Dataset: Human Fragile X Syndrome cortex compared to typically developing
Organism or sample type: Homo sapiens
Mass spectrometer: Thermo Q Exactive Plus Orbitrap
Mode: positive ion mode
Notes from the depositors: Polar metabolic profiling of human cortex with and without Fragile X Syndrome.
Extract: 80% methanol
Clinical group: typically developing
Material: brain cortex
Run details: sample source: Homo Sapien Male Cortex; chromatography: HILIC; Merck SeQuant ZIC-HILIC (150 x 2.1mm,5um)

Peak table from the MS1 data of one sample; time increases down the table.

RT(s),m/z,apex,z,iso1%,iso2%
365,349.148,6.6e4,-,-,-
365,179.049,6.3e4,-,-,-
365,367.197,5.7e4,-,-,-
365,228.171,5.1e4,-,-,-
365,261.121,4.6e4,-,-,-
366,192.087,2.0e5,-,-,-
366,307.165,1.2e5,-,-,-
366,193.095,9.3e4,-,-,-
366,192.050,8.7e4,-,-,-
366,114.128,8.2e4,-,-,-
366,72.045,6.4e4,-,-,-
366,195.047,5.2e4,-,-,-
367,112.022,5.6e5,-,-,-
367,130.032,5.4e5,-,-,-
367,246.108,5.2e5,-,-,-
367,284.197,1.4e5,-,-,-
367,174.112,1.3e5,-,-,-
367,867.947,6.7e4,-,-,-
367,120.102,6.3e4,-,-,-
367,428.287,5.7e4,-,-,-
369,267.155,1.7e5,-,-,-
369,136.043,9.9e4,-,-,-
369,75.027,9.3e4,-,-,-
369,97.992,5.6e4,-,-,-
370,194.117,4.6e5,-,-,-
370,150.077,3.3e5,-,-,-
370,260.053,2.5e5,-,-,-
370,173.042,2.0e5,-,-,-
370,100.051,1.6e5,-,-,-
370,266.074,1.2e5,-,-,-
370,199.063,8.7e4,-,-,-
370,108.045,7.0e4,-,-,-
370,313.079,6.5e4,-,-,-
370,883.392,5.3e4,-,-,-
370,109.101,4.9e4,-,-,-
370,116.062,4.8e4,-,-,-
372,96.045,2.4e5,-,-,-
372,297.105,1.7e5,-,-,-
372,106.050,1.7e5,-,-,-
372,86.006,7.3e4,-,-,-
372,428.275,5.3e4,-,-,-
372,187.115,4.8e4,-,-,-
373,257.113,6.6e5,1,14,-
373,114.092,6.5e5,-,-,-
373,144.066,5.5e5,-,-,-
373,148.060,2.6e5,-,-,-
373,205.118,2.4e5,-,-,-
373,866.945,2.4e5,-,-,-
373,139.058,2.0e5,-,-,-
373,295.129,1.4e5,-,-,-
373,205.082,1.3e5,-,-,-
373,465.169,1.0e5,-,-,-
373,406.193,9.3e4,-,-,-
373,158.083,8.0e4,-,-,-
373,122.097,7.0e4,-,-,-
373,192.033,6.7e4,-,-,-
373,143.118,6.6e4,-,-,-
373,159.076,6.5e4,-,-,-
373,371.128,4.6e4,-,-,-
375,168.066,3.0e5,-,-,-
375,230.113,2.9e5,-,-,-
375,125.071,2.6e5,-,-,-
375,185.165,2.2e5,-,-,-
375,115.087,7.3e4,-,-,-
375,93.212,6.2e4,-,-,-
375,121.040,6.0e4,-,-,-
375,168.069,5.8e4,-,-,-
375,237.087,5.4e4,-,-,-
375,291.047,5.0e4,-,-,-
375,228.098,4.6e4,-,-,-
375,383.217,3.7e4,-,-,-
376,428.175,1.2e5,-,-,-
376,137.107,9.2e4,-,-,-
376,227.064,8.5e4,-,-,-
376,188.055,8.4e4,-,-,-
376,228.117,8.0e4,-,-,-
378,111.056,2.1e5,-,-,-
378,288.228,1.2e5,-,-,-
378,414.271,6.7e4,-,-,-
378,146.118,6.5e4,-,-,-
378,107.071,6.3e4,-,-,-
378,240.142,6.3e4,-,-,-
378,115.095,5.3e4,-,-,-
378,141.091,4.4e4,-,-,-
378,109.029,4.0e4,-,-,-
379,167.154,1.6e5,-,-,-
379,114.055,1.2e5,-,-,-
379,188.092,5.8e4,-,-,-
379,246.095,4.2e4,-,-,-
380,839.917,3.1e5,1,26,-
380,205.090,2.1e5,-,-,-
380,130.061,1.8e5,-,-,-
380,170.970,1.4e5,-,-,-
380,105.074,1.2e5,-,-,-
380,187.104,1.2e5,-,-,-
380,217.082,9.9e4,-,-,-
380,882.890,9.1e4,-,-,-
380,365.207,7.2e4,-,-,-
380,187.098,5.6e4,-,-,-
380,318.166,5.2e4,-,-,-
382,191.103,4.2e5,-,-,-
382,122.081,2.9e5,-,-,-
382,939.969,1.7e5,-,-,-
382,74.024,1.2e5,-,-,-
382,224.113,1.1e5,-,-,-
382,116.107,1.1e5,-,-,-
382,120.090,1.0e5,-,-,-
382,113.060,8.6e4,-,-,-
382,209.090,5.8e4,-,-,-
383,148.097,4.4e5,-,-,-
383,196.044,3.8e5,-,-,-
383,478.196,2.4e5,-,-,-
383,176.092,1.4e5,-,-,-
383,314.171,1.3e5,-,-,-
383,212.084,1.2e5,-,-,-
383,120.066,1.0e5,-,-,-
383,170.085,6.0e4,-,-,-
383,195.047,6.0e4,-,-,-
385,100.022,4.8e5,-,-,-
385,288.203,3.8e5,-,-,-
385,212.091,2.6e5,-,-,-
385,109.076,1.8e5,-,-,-
385,148.043,1.4e5,-,-,-
385,500.178,1.4e5,-,-,-
385,171.090,1.3e5,-,-,-
385,198.124,1.0e5,-,-,-
385,217.068,8.0e4,-,-,-
385,118.123,6.2e4,-,-,-
385,165.139,6.2e4,-,-,-
386,938.965,5.9e5,-,-,-
386,213.085,1.2e5,-,-,-
386,212.087,1.0e5,-,-,-
386,156.158,7.8e4,-,-,-
386,182.048,7.6e4,-,-,-
386,245.076,7.5e4,-,-,-
386,183.186,7.2e4,-,-,-
386,241.180,5.5e4,-,-,-
388,195.051,5.3e5,-,-,-
388,126.055,3.9e5,-,-,-
388,214.099,1.4e5,-,-,-
388,279.101,6.9e4,-,-,-
388,161.096,5.9e4,-,-,-
389,119.086,5.6e5,-,-,-
389,194.084,2.4e5,-,-,-
389,638.799,2.0e5,2,44,-
389,851.061,1.5e5,1,73,-
389,358.160,7.0e4,-,-,-
389,72.085,6.7e4,-,-,-
389,384.187,6.3e4,-,-,-
389,271.129,6.0e4,-,-,-
391,245.082,2.1e5,-,-,-
391,118.073,1.3e5,-,-,-
391,216.123,1.3e5,-,-,-
391,488.394,1.2e5,-,-,-
391,72.075,8.8e4,-,-,-
391,118.095,8.4e4,-,-,-
391,283.032,7.8e4,-,-,-
391,218.026,7.7e4,-,-,-
391,290.184,7.6e4,-,-,-
391,234.097,7.5e4,-,-,-
391,156.102,5.6e4,-,-,-
392,118.082,4.4e5,-,-,-
392,118.090,3.6e5,1,16,78
392,238.012,2.2e5,-,-,-
392,374.213,1.5e5,-,-,-
392,273.048,1.3e5,-,-,-
392,229.118,1.1e5,-,-,-
392,196.064,9.4e4,-,-,-
392,936.948,8.1e4,-,-,-
392,397.255,6.5e4,-,-,-
392,243.095,6.2e4,-,-,-
393,260.197,5.6e5,-,-,-
393,270.144,4.5e5,-,-,-
393,162.050,3.4e5,-,-,-
393,786.163,8.7e4,-,-,-
393,117.103,8.3e4,-,-,-
395,257.074,3.9e5,-,-,-
395,261.144,2.4e5,-,-,-
395,147.047,2.4e5,-,-,-
395,127.050,2.1e5,-,-,-
395,197.005,2.1e5,-,-,-
395,638.549,1.6e5,-,-,-
395,73.078,1.6e5,-,-,-
395,122.027,1.1e5,-,-,-
396,247.129,6.4e5,-,-,-
396,175.023,6.3e5,-,-,-
396,153.041,4.2e5,-,-,-
396,327.056,2.0e5,-,-,-
396,80.050,1.9e5,-,-,-
396,222.108,1.6e5,-,-,-
396,270.168,1.1e5,-,-,-
396,356.217,1.0e5,-,-,-
396,251.054,7.1e4,-,-,-
396,455.166,5.5e4,-,-,-
396,158.045,5.3e4,-,-,-
398,72.084,2.5e5,-,-,-
398,479.089,2.2e5,-,-,-
398,247.074,1.6e5,-,-,-
398,190.996,1.1e5,-,-,-
398,203.103,9.6e4,-,-,-
398,303.095,6.9e4,-,-,-
398,192.123,6.7e4,-,-,-
399,246.108,4.7e5,-,-,-
399,238.074,2.4e5,-,-,-
399,166.072,1.9e5,-,-,-
399,164.074,1.7e5,-,-,-
399,146.081,1.7e5,-,-,-
399,638.300,1.1e5,-,-,-
399,205.101,1.1e5,-,-,-
399,212.978,9.6e4,-,-,-
399,211.200,8.2e4,-,-,-
399,188.092,7.2e4,-,-,-
399,133.101,5.8e4,-,-,-
401,187.071,3.6e5,1,13,-
401,155.010,2.3e5,-,-,-
401,114.111,2.3e5,-,-,-
401,851.394,1.8e5,3,109,-
401,81.045,1.1e5,-,-,-
401,254.653,1.1e5,-,-,-
401,258.128,9.2e4,-,-,-
402,215.154,5.5e5,-,-,-
402,176.992,1.0e5,-,-,-
402,581.263,9.7e4,-,-,-
402,300.203,8.9e4,-,-,-
403,176.128,3.5e5,-,-,-
403,327.158,2.3e5,-,-,-
403,281.113,2.0e5,-,-,-
403,147.076,1.4e5,-,-,-
403,198.974,1.4e5,-,-,-
403,221.113,1.3e5,-,-,-
403,215.139,1.3e5,-,-,-
403,111.044,1.1e5,-,-,-
403,337.160,1.0e5,-,-,-
403,291.046,7.0e4,-,-,-
403,172.097,6.8e4,-,-,-
405,219.080,3.1e5,-,-,-
405,160.097,2.3e5,-,-,-
405,134.118,6.5e4,-,-,-
405,86.006,6.3e4,-,-,-
406,284.099,6.3e5,-,-,-
406,90.092,3.8e5,-,-,-
406,116.060,3.2e5,-,-,-
406,116.113,2.6e5,-,-,-
406,116.062,2.6e5,-,-,-
406,124.059,1.2e5,-,-,-
406,248.132,7.8e4,-,-,-
408,198.089,5.8e5,-,-,-
408,160.034,2.3e5,-,-,-
408,98.097,2.0e5,-,-,-
408,271.143,1.3e5,-,-,-
408,131.118,9.3e4,-,-,-
408,97.992,8.7e4,-,-,-
408,850.728,8.3e4,-,-,-
408,114.128,5.9e4,-,-,-
409,116.080,4.4e5,-,-,-
409,116.111,3.4e5,-,-,-
409,211.105,3.3e5,-,-,-
409,138.053,3.2e5,-,-,-
409,269.110,2.3e5,-,-,-
409,233.149,2.2e5,-,-,-
409,639.048,2.1e5,-,-,-
409,368.166,1.8e5,-,-,-
409,79.042,1.5e5,-,-,-
409,146.092,1.5e5,-,-,-
409,120.102,1.1e5,-,-,-
409,89.060,8.5e4,-,-,-
409,301.150,5.7e4,-,-,-
411,71.063,1.7e5,-,-,-
411,126.092,1.7e5,-,-,-
411,373.321,1.1e5,-,-,-
412,185.111,5.8e5,-,-,-
412,104.107,3.5e5,-,-,-
412,212.212,2.5e5,-,-,-
412,156.042,2.4e5,-,-,-
412,290.160,2.3e5,-,-,-
412,279.093,2.2e5,-,-,-
412,142.086,1.2e5,-,-,-
412,143.118,1.1e5,-,-,-
412,159.100,9.9e4,-,-,-
412,125.108,9.4e4,-,-,-
414,434.177,1.4e5,-,-,-
414,196.118,9.5e4,-,-,-
414,341.181,9.5e4,-,-,-
414,245.149,6.5e4,-,-,-
415,172.133,4.8e5,-,-,-
415,98.060,1.7e5,-,-,-
415,293.135,1.7e5,-,-,-
415,283.126,1.1e5,-,-,-
415,243.134,9.5e4,-,-,-
416,163.112,1.7e5,-,-,-
416,126.103,1.3e5,-,-,-
416,219.134,1.2e5,-,-,-
416,171.089,8.6e4,-,-,-
418,116.092,1.7e5,-,-,-
418,319.113,1.7e5,-,-,-
418,184.085,1.6e5,-,-,-
419,116.079,3.6e5,-,-,-
419,230.113,3.1e5,-,-,-
419,182.073,1.9e5,-,-,-
419,103.055,1.6e5,-,-,-
419,510.227,1.3e5,-,-,-
419,274.076,1.2e5,-,-,-
419,190.144,8.3e4,-,-,-
421,226.045,5.7e5,-,-,-
421,240.095,3.1e5,-,-,-
421,690.353,1.5e5,-,-,-
421,118.123,1.2e5,-,-,-
421,140.131,1.1e5,-,-,-
422,118.065,6.6e5,-,-,-
422,121.065,4.5e5,-,-,-
422,252.095,2.4e5,-,-,-
422,245.077,1.2e5,-,-,-
422,131.162,9.9e4,-,-,-
422,229.148,8.5e4,-,-,-
422,72.045,8.4e4,-,-,-
422,225.062,8.4e4,-,-,-
422,236.072,7.1e4,-,-,-
424,133.061,4.7e5,-,-,-
424,204.063,2.6e5,-,-,-
424,137.060,2.0e5,-,-,-
424,201.087,1.5e5,-,-,-
424,116.107,1.2e5,-,-,-
424,657.823,1.1e5,-,-,-
425,115.050,5.7e5,-,-,-
425,371.113,4.8e5,1,14,-
425,217.154,4.4e5,-,-,-
425,218.113,3.6e5,-,-,-
425,199.069,3.6e5,-,-,-
425,225.131,2.5e5,-,-,-
425,75.100,2.2e5,-,-,-
425,246.040,2.2e5,-,-,-
425,253.129,1.9e5,-,-,-
425,223.105,1.6e5,-,-,-
425,270.106,1.5e5,-,-,-
425,365.173,1.5e5,-,-,-
425,200.103,1.3e5,-,-,-
425,131.118,1.1e5,-,-,-
425,279.031,1.1e5,-,-,-
425,128.107,8.3e4,-,-,-
426,134.081,6.1e5,-,-,-
426,284.135,4.7e5,-,-,-
426,226.080,2.7e5,-,-,-
426,261.090,2.6e5,-,-,-
426,144.065,2.5e5,-,-,-
426,161.092,2.2e5,-,-,-
426,323.038,1.9e5,-,-,-
426,143.081,1.9e5,-,-,-
426,96.045,1.3e5,-,-,-
426,171.138,9.4e4,-,-,-
426,213.094,8.7e4,-,-,-
428,161.137,4.1e5,-,-,-
428,307.064,3.9e5,-,-,-
428,177.087,3.6e5,-,-,-
428,407.110,3.3e5,-,-,-
428,162.096,3.0e5,-,-,-
428,136.062,2.5e5,-,-,-
428,222.097,2.4e5,-,-,-
428,133.105,1.3e5,-,-,-
428,138.091,1.3e5,-,-,-
428,234.650,1.3e5,-,-,-
428,87.100,8.7e4,-,-,-
428,125.108,6.9e4,-,-,-
429,214.126,1.7e5,-,-,-
429,151.096,1.7e5,-,-,-
429,195.074,1.5e5,-,-,-
429,596.215,1.5e5,-,-,-
429,269.122,1.0e5,-,-,-
429,252.048,9.8e4,-,-,-
429,159.100,9.0e4,-,-,-
429,110.060,6.0e4,-,-,-
431,153.041,5.3e5,-,-,-
431,245.082,1.1e5,-,-,-
431,333.168,8.3e4,-,-,-
432,285.083,2.6e5,-,-,-
432,142.123,1.0e5,-,-,-
434,274.187,6.2e5,1,14,-
434,103.039,4.1e5,-,-,-
434,87.045,4.1e5,-,-,-
434,184.181,3.5e5,-,-,-
434,82.014,2.9e5,-,-,-
434,275.015,1.8e5,-,-,-
434,102.128,1.5e5,-,-,-
434,197.090,1.5e5,-,-,-
434,384.179,1.5e5,-,-,-
434,224.113,1.2e5,-,-,-
434,168.066,1.2e5,-,-,-
434,137.107,1.1e5,-,-,-
434,417.376,1.1e5,-,-,-
434,143.154,1.1e5,-,-,-
434,125.038,1.0e5,-,-,-
434,95.086,7.7e4,-,-,-
434,128.954,7.6e4,-,-,-
434,133.032,6.8e4,-,-,-
435,144.102,2.7e5,-,-,-
435,126.055,1.1e5,-,-,-
435,249.108,9.0e4,-,-,-
435,375.223,6.9e4,-,-,-
437,138.055,5.0e5,-,-,-
437,207.098,2.5e5,-,-,-
437,229.079,1.2e5,-,-,-
